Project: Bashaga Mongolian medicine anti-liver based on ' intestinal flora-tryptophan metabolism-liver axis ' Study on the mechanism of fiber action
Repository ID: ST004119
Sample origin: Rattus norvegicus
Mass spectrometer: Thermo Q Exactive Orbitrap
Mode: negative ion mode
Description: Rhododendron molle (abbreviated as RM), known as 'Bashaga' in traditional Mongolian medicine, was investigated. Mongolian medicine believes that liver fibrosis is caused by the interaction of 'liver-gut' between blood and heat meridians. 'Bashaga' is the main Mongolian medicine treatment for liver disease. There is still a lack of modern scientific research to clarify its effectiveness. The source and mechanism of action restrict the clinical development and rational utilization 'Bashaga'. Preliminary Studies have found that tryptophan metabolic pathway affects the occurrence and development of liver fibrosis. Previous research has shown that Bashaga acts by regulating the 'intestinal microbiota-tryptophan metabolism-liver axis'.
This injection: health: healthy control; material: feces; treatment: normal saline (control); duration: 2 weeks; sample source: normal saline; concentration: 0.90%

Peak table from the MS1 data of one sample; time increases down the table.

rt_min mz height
0.70 346.829 1.8e4
0.74 447.813 1.6e4
0.81 247.892 1.8e5
0.81 225.827 1.9e4
0.85 102.947 1.1e5
0.85 195.876 2.3e4
0.85 321.872 1.9e4
0.85 362.784 1.8e4
0.92 116.924 3.7e4
0.96 292.896 3.7e5
0.96 247.899 1.8e5
0.96 170.883 6.1e4
0.99 361.891 1.5e5
0.99 314.861 1.3e5
0.99 232.923 4.7e4
0.99 153.899 4.2e4
1.02 298.883 5.0e5
1.02 389.887 4.6e5
1.02 270.943 3.9e5
1.02 375.935 3.7e5
1.02 148.949 3.6e5
1.02 322.917 3.1e5
1.02 321.899 2.5e5
1.02 316.894 2.5e5
1.02 458.870 2.5e5
1.02 420.920 2.2e5
1.02 236.932 2.2e5
1.02 278.915 2.0e5
1.02 392.888 1.6e5
1.02 428.841 1.6e5
1.02 256.964 1.4e5
1.02 293.904 1.4e5
1.02 158.970 1.4e5
1.02 303.912 1.3e5
1.02 320.886 6.7e4
1.06 131.983 4.5e5
1.06 234.935 3.6e5
1.06 216.969 3.2e5
1.06 147.973 3.1e5
1.06 292.930 3.0e5
